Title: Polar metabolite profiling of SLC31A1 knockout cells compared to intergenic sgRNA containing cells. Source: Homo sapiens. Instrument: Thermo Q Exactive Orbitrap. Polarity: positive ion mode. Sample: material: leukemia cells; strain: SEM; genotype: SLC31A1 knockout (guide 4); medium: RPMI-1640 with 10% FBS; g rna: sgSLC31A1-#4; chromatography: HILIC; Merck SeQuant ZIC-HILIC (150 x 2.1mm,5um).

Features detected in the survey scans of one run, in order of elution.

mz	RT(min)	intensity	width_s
257.149	7.44	2.5e5	32
288.119	7.46	1.8e6	12
185.057	7.46	7.3e5	12
247.099	7.46	2.3e5	8
152.047	7.48	1.5e6	636
241.154	7.48	9.8e5	15
327.158	7.48	6.6e5	16
161.071	7.48	5.8e5	13
148.039	7.48	3.2e5	13
183.995	7.50	6.1e5	13
176.055	7.52	3.3e5	9
211.071	7.54	9.3e5	26
184.071	7.54	8.8e5	10
189.123	7.54	4.3e5	12
196.072	7.54	3.8e5	13
184.125	7.54	3.5e5	9
212.103	7.54	3.1e5	9
274.139	7.54	2.6e5	9
312.070	7.54	2.3e5	12
113.035	7.55	1.9e6	12
205.118	7.55	1.7e6	17
171.149	7.55	1.3e6	152
202.082	7.55	8.9e5	10
286.139	7.55	7.3e5	5
249.060	7.55	4.3e5	12
146.165	7.55	3.5e5	20
271.042	7.55	3.1e5	8
284.124	7.55	2.8e5	8
140.082	7.55	2.8e5	8
207.124	7.55	2.7e5	38
248.089	7.55	2.5e5	10
226.118	7.55	2.3e5	37
148.060	7.57	1.8e6	13
269.113	7.57	1.8e6	26
266.087	7.57	1.3e6	14
294.054	7.57	1.3e6	297
203.055	7.57	1.2e6	13
95.024	7.57	9.5e5	9
267.097	7.57	5.8e5	23
155.107	7.57	3.8e5	95
310.092	7.57	2.4e5	31
118.050	7.57	2.2e5	14
368.118	7.59	6.4e5	8
240.108	7.59	2.4e5	14
109.101	7.59	2.4e5	20
300.118	7.59	2.3e5	14
118.065	7.61	3.5e5	20
261.072	7.61	3.1e5	12
143.053	7.61	2.5e5	29
156.085	7.61	2.2e5	13
123.044	7.63	1.4e6	11
194.056	7.63	9.4e5	13
230.186	7.63	8.7e5	20
151.050	7.63	7.2e5	14
144.096	7.63	4.0e5	13
160.097	7.63	3.2e5	29
188.068	7.63	2.8e5	8
132.102	7.63	2.5e5	24
129.092	7.63	2.5e5	8
127.076	7.65	1.4e6	13
156.074	7.65	1.4e6	11
147.044	7.65	7.7e5	11
359.108	7.65	7.5e5	13
119.049	7.65	7.0e5	11
217.118	7.65	6.0e5	23
173.081	7.65	5.2e5	14
142.096	7.65	4.4e5	10
128.071	7.67	2.1e6	10
227.055	7.67	4.2e5	17
243.028	7.67	3.9e5	14
229.154	7.67	2.9e5	10
263.087	7.69	3.2e5	22
371.108	7.69	2.6e5	20
209.011	7.69	2.4e5	8
341.097	7.71	7.3e5	14
305.086	7.71	4.5e5	14
178.050	7.71	3.8e5	17
258.988	7.71	3.7e5	9
165.051	7.71	2.9e5	10
276.998	7.71	2.8e5	9
663.452	7.71	2.3e5	22
189.077	7.73	1.3e6	10
197.092	7.73	8.9e5	20
163.006	7.73	7.6e5	10
254.032	7.73	6.4e5	8
170.081	7.73	4.0e5	18
255.016	7.73	2.7e5	9
209.092	7.75	8.3e5	11
238.073	7.75	7.8e5	15
217.071	7.75	4.8e5	15
329.134	7.75	3.9e5	17
303.099	7.75	2.8e5	7
217.073	7.75	2.4e5	9
218.079	7.77	3.6e5	10
347.096	7.77	3.5e5	13
193.134	7.77	3.4e5	44
172.073	7.77	2.9e5	10
415.008	7.77	2.4e5	44
124.063	7.78	1.4e6	14
311.087	7.78	4.0e5	70
